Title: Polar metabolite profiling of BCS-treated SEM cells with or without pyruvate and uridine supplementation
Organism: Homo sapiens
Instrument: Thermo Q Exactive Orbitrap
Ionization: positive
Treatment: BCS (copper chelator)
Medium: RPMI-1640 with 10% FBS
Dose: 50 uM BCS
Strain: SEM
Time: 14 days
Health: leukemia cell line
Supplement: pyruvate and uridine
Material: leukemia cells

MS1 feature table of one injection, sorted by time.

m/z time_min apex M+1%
884.606 1.78 5.0e5 -
690.274 1.78 3.6e5 -
722.505 1.78 3.2e5 -
765.516 1.78 3.0e5 -
536.503 1.78 3.0e5 -
85.505 1.78 2.8e5 -
83.616 1.78 2.7e5 -
732.335 1.78 2.4e5 -
928.585 1.78 2.4e5 -
167.033 1.78 2.1e5 -
85.394 1.81 5.8e5 -
820.577 1.81 5.7e5 -
882.595 1.81 5.6e5 48
692.288 1.81 5.5e5 -
880.581 1.81 4.6e5 -
738.537 1.81 4.2e5 65
436.340 1.81 4.1e5 -
190.049 1.81 3.8e5 -
764.549 1.81 3.7e5 -
92.508 1.81 3.6e5 -
648.624 1.81 3.3e5 -
695.351 1.81 2.8e5 -
429.287 1.81 2.6e5 -
886.622 1.81 2.5e5 -
888.636 1.81 1.8e5 -
71.085 1.81 1.2e5 -
778.529 1.83 5.2e5 -
87.062 1.83 5.1e5 -
821.618 1.83 5.0e5 -
92.732 1.83 4.5e5 -
89.617 1.83 3.5e5 -
92.956 1.83 3.4e5 -
728.551 1.83 3.1e5 -
83.616 1.83 3.0e5 -
88.288 1.83 2.4e5 -
85.169 1.83 2.3e5 -
90.401 1.83 1.9e5 -
93.180 1.83 1.5e5 -
822.630 1.85 5.9e5 68
690.535 1.85 5.7e5 -
87.175 1.85 5.6e5 -
728.516 1.85 5.4e5 -
425.008 1.85 5.3e5 -
392.252 1.85 5.0e5 -
824.645 1.85 4.9e5 -
716.516 1.85 4.8e5 58
82.951 1.85 4.7e5 -
406.998 1.85 4.2e5 -
354.335 1.85 4.1e5 -
826.623 1.85 3.9e5 -
740.551 1.85 3.6e5 -
89.840 1.85 3.3e5 -
78.502 1.85 3.3e5 -
84.732 1.85 3.1e5 -
86.950 1.85 2.7e5 -
799.630 1.85 2.6e5 -
85.841 1.85 2.5e5 -
86.065 1.85 2.5e5 -
85.398 1.85 2.4e5 -
82.727 1.85 2.4e5 -
81.729 1.85 2.4e5 -
93.068 1.85 2.2e5 -
81.170 1.85 2.2e5 -
690.502 1.85 2.2e5 -
777.606 1.85 2.1e5 -
82.955 1.85 2.0e5 -
81.618 1.88 4.1e5 -
865.640 1.88 4.0e5 -
84.731 1.88 3.7e5 -
842.650 1.88 3.4e5 -
742.567 1.88 3.1e5 -
890.655 1.88 2.8e5 -
82.950 1.88 2.4e5 -
87.846 1.88 2.2e5 -
692.516 1.88 2.0e5 -
275.112 1.90 5.9e5 -
502.040 1.90 5.3e5 -
321.241 1.90 5.3e5 -
678.499 1.90 4.8e5 -
397.177 1.90 4.5e5 -
463.363 1.90 4.5e5 -
308.278 1.90 3.9e5 -
676.446 1.90 3.8e5 -
477.378 1.90 3.4e5 -
380.329 1.90 3.2e5 -
870.987 1.90 2.8e5 -
505.410 1.90 2.6e5 -
678.463 1.90 2.6e5 -
81.617 1.90 2.1e5 -
798.625 1.93 5.8e5 -
730.568 1.93 5.4e5 54
729.586 1.93 4.5e5 -
402.189 1.93 4.0e5 -
866.652 1.93 3.9e5 -
449.347 1.93 3.6e5 -
331.001 1.93 3.5e5 -
414.226 1.93 3.4e5 -
98.984 1.93 3.3e5 -
437.371 1.93 3.3e5 -
305.246 1.93 3.1e5 -
303.230 1.93 2.9e5 -
291.252 1.93 2.8e5 -
195.138 1.93 2.8e5 -
664.523 1.93 2.4e5 -
825.650 1.93 2.2e5 -
159.065 1.93 1.9e5 -
530.287 1.95 5.7e5 -
78.285 1.95 5.4e5 -
277.200 1.95 4.3e5 -
265.179 1.95 4.3e5 -
294.226 1.95 4.0e5 -
343.186 1.95 3.9e5 -
460.202 1.95 3.6e5 -
221.117 1.95 3.2e5 -
250.999 1.95 2.7e5 -
353.077 1.95 2.6e5 -
277.236 1.95 2.1e5 -
749.613 1.98 4.5e5 -
310.221 1.98 4.0e5 -
162.076 1.98 3.9e5 -
306.124 1.98 3.5e5 -
319.225 1.98 3.5e5 -
316.210 1.98 3.2e5 -
296.205 1.98 3.0e5 -
78.173 1.98 3.0e5 -
367.267 1.98 2.6e5 -
237.184 1.98 2.5e5 -
281.173 1.98 2.1e5 -
249.184 1.98 1.8e5 -
787.659 2.00 5.9e5 -
209.153 2.00 5.6e5 -
811.661 2.00 5.5e5 -
117.091 2.00 5.1e5 -
106.013 2.00 5.0e5 -
260.164 2.00 4.9e5 -
278.093 2.00 4.8e5 -
205.158 2.00 4.3e5 -
972.725 2.00 3.3e5 95
233.174 2.00 3.1e5 -
290.170 2.00 2.9e5 -
256.227 2.00 2.8e5 -
359.147 2.00 2.7e5 -
269.138 2.00 2.6e5 -
211.133 2.00 2.1e5 -
199.133 2.00 2.0e5 -
365.094 2.00 1.9e5 -
251.200 2.00 1.9e5 -
141.091 2.00 1.4e5 -
235.154 2.02 5.7e5 -
123.080 2.02 4.3e5 -
167.106 2.02 4.3e5 -
370.278 2.02 3.7e5 -
482.322 2.02 3.5e5 -
202.143 2.02 3.3e5 -
181.122 2.02 2.6e5 -
185.117 2.02 2.6e5 -
321.018 2.02 2.3e5 -
197.153 2.02 2.1e5 -
123.117 2.02 2.0e5 -
242.211 2.02 1.9e5 -
326.252 2.05 5.8e5 -
378.986 2.05 5.1e5 -
221.138 2.05 4.4e5 -
501.114 2.05 4.4e5 -
330.335 2.05 4.4e5 -
113.059 2.05 4.3e5 -
175.148 2.05 4.1e5 -
508.374 2.05 3.2e5 -
219.122 2.05 3.1e5 -
173.080 2.05 2.9e5 -
115.075 2.05 2.9e5 -
171.101 2.05 2.8e5 -
315.226 2.05 2.6e5 -
273.253 2.05 2.5e5 -
179.143 2.05 2.4e5 -
541.146 2.05 2.3e5 -
785.644 2.05 1.9e5 -
352.131 2.07 5.8e5 -
207.159 2.07 5.2e5 -
91.054 2.07 3.9e5 -
153.091 2.07 3.5e5 -
312.237 2.07 3.3e5 -
487.098 2.07 3.1e5 -
234.133 2.07 2.9e5 -
236.149 2.07 2.6e5 -
225.148 2.07 2.6e5 -
544.339 2.07 2.2e5 -
397.304 2.07 2.1e5 -
356.263 2.07 1.7e5 -
649.628 2.07 1.5e5 -
179.106 2.07 1.4e5 -
114.037 2.10 4.5e5 -
220.133 2.10 4.4e5 -
393.157 2.10 4.0e5 -
241.169 2.10 3.8e5 -
200.164 2.10 3.3e5 -
517.329 2.10 2.2e5 -
288.289 2.10 2.0e5 -
974.738 2.10 1.8e5 -
312.114 2.10 1.7e5 -
183.138 2.10 1.7e5 -
210.148 2.10 1.7e5 -
194.117 2.10 1.6e5 -
243.158 2.10 1.6e5 -
179.126 2.10 1.5e5 -
175.132 2.10 1.4e5 -
240.195 2.12 5.3e5 -
258.206 2.12 4.4e5 -
117.054 2.12 3.1e5 -
252.059 2.12 2.8e5 -
288.216 2.12 2.7e5 -
608.385 2.12 2.2e5 -
169.086 2.12 1.9e5 -
480.343 2.12 1.8e5 -
494.323 2.12 1.7e5 -
168.138 2.12 1.6e5 -
281.195 2.15 5.9e5 -
564.356 2.15 3.9e5 -
191.127 2.15 3.4e5 -
223.117 2.15 3.0e5 -
230.117 2.15 2.9e5 -
274.201 2.15 2.2e5 -
341.997 2.15 2.0e5 -
348.063 2.15 2.0e5 -
371.325 2.15 1.9e5 -
286.200 2.15 1.7e5 -
310.110 2.15 1.6e5 -
731.572 2.15 1.5e5 -
214.143 2.15 1.5e5 -
237.133 2.15 1.4e5 -
177.127 2.15 1.1e5 -
184.112 2.15 1.0e5 -
290.268 2.15 9.2e4 -
174.112 2.17 2.4e5 -
299.195 2.17 2.2e5 -
186.149 2.17 2.1e5 -
191.143 2.17 1.9e5 -
240.143 2.17 1.9e5 -
224.164 2.17 1.2e5 -
109.101 2.17 1.1e5 -
245.174 2.20 4.9e5 -
274.273 2.20 4.7e5 -
183.101 2.20 4.4e5 -
277.127 2.20 3.4e5 -
157.133 2.20 3.3e5 -
346.155 2.20 2.6e5 -
202.180 2.20 2.6e5 -
395.993 2.20 2.5e5 -
421.333 2.20 2.2e5 -
413.020 2.20 2.2e5 -
345.284 2.20 2.0e5 -
72.044 2.20 1.9e5 -
149.117 2.20 1.8e5 -
199.169 2.20 1.8e5 -
254.159 2.20 1.7e5 -
270.169 2.20 1.5e5 -
230.247 2.20 1.5e5 -
83.085 2.20 1.4e5 -
164.143 2.20 1.3e5 -
179.091 2.22 4.0e5 -
294.154 2.22 3.8e5 -
124.112 2.22 3.6e5 -
173.132 2.22 3.4e5 -
196.118 2.22 3.4e5 -
432.308 2.22 3.0e5 -
238.044 2.22 2.6e5 -
138.127 2.22 2.6e5 -
136.112 2.22 2.5e5 -
227.178 2.22 2.5e5 -
414.298 2.22 1.7e5 -
702.533 2.22 1.5e5 -
95.085 2.22 1.4e5 -
215.127 2.22 1.3e5 -
371.313 2.22 1.1e5 -
223.154 2.25 5.6e5 -
517.120 2.25 2.8e5 -
156.138 2.25 2.7e5 -
450.320 2.25 2.6e5 -
499.098 2.25 2.2e5 -
300.288 2.25 1.9e5 -
136.075 2.25 1.5e5 -
725.552 2.25 1.5e5 -
647.454 2.25 1.4e5 -
197.117 2.25 1.2e5 -
166.122 2.25 1.1e5 -
327.200 2.27 3.2e5 -
164.074 2.27 3.2e5 -
273.217 2.27 2.5e5 -
247.088 2.27 2.1e5 -
532.438 2.27 2.1e5 -
158.096 2.27 2.0e5 -
208.112 2.27 1.9e5 -
267.180 2.27 1.8e5 -
253.164 2.27 1.3e5 -
210.133 2.27 1.3e5 -
73.065 2.27 1.2e5 -
252.143 2.27 1.1e5 -
166.159 2.30 5.7e5 -
516.007 2.30 5.7e5 -
165.112 2.30 3.8e5 -
451.061 2.30 3.4e5 -
518.003 2.30 2.3e5 -
149.132 2.30 2.2e5 -
219.112 2.30 2.1e5 -
200.128 2.30 1.7e5 -
153.102 2.30 1.6e5 -
165.102 2.30 1.4e5 -
155.117 2.30 1.4e5 -
107.070 2.30 1.1e5 -
159.112 2.30 1.0e5 -
313.175 2.30 1.0e5 -
179.128 2.32 5.6e5 -
233.124 2.32 5.0e5 -
260.185 2.32 4.8e5 -
251.175 2.32 4.4e5 -
313.966 2.32 4.3e5 -
265.164 2.32 3.3e5 -
357.237 2.32 3.2e5 -
156.080 2.32 2.9e5 -
219.056 2.32 2.5e5 -
152.107 2.32 2.1e5 -
202.086 2.32 2.0e5 -
298.164 2.32 1.9e5 -
227.211 2.32 1.9e5 -
213.148 2.32 1.9e5 -
235.117 2.32 1.8e5 -
154.122 2.32 1.6e5 -
144.138 2.32 1.6e5 -
181.122 2.32 1.5e5 -
213.123 2.32 1.4e5 -
395.397 2.32 1.3e5 -
147.091 2.32 1.1e5 -
260.149 2.32 9.1e4 -
196.096 2.35 5.8e5 -
367.004 2.35 5.5e5 -
170.154 2.35 5.2e5 -
310.248 2.35 4.8e5 -
174.148 2.35 4.8e5 -
242.174 2.35 4.5e5 -
262.150 2.35 4.3e5 -
325.101 2.35 3.8e5 -
186.112 2.35 2.9e5 -
209.138 2.35 2.7e5 -
246.169 2.35 2.4e5 -
404.073 2.35 2.4e5 -
131.118 2.35 2.2e5 -
142.122 2.35 1.8e5 -
135.117 2.35 1.8e5 -
140.107 2.35 1.8e5 -
226.143 2.35 1.7e5 -
125.107 2.35 1.5e5 -
128.107 2.35 1.3e5 -
244.154 2.35 1.3e5 -
185.117 2.35 1.1e5 -
202.118 2.35 1.1e5 -
126.091 2.35 1.1e5 -
230.138 2.35 1.1e5 -
137.059 2.35 1.1e5 -
160.075 2.35 1.0e5 -
228.122 2.35 9.7e4 -
118.122 2.35 7.8e4 -
177.112 2.37 5.3e5 -
543.065 2.37 1.5e5 -
437.045 2.37 1.4e5 -
142.086 2.37 1.4e5 -
86.060 2.37 1.2e5 -
168.102 2.37 1.2e5 -
213.159 2.37 1.1e5 -
184.133 2.40 3.4e5 -
183.112 2.40 2.7e5 -
160.133 2.40 1.3e5 -
283.029 2.40 1.2e5 -
240.180 2.40 1.2e5 -
119.089 2.40 9.3e4 -
336.325 2.40 5.7e4 -
247.166 2.42 4.5e5 -
190.107 2.42 1.5e5 -
195.113 2.42 1.3e5 -
290.093 2.42 7.9e4 -
250.987 2.45 3.5e5 -
250.050 2.45 8.4e4 -
151.111 2.45 6.2e4 -
115.094 2.47 2.6e5 -
354.335 2.47 6.8e4 -
213.087 2.47 6.0e4 -
314.180 2.50 8.2e4 -
146.165 2.50 6.6e4 -
116.107 2.50 4.9e4 -
870.684 2.50 4.9e4 -
139.123 2.52 2.7e5 -
154.044 2.52 1.1e5 -
159.185 2.52 9.6e4 -
194.081 2.52 6.3e4 -
141.066 2.52 6.0e4 -
216.123 2.55 2.0e5 -
139.086 2.55 1.9e5 -
172.071 2.55 5.8e4 -
214.107 2.57 4.5e5 11
181.026 2.57 3.3e5 -
121.076 2.57 1.9e5 -
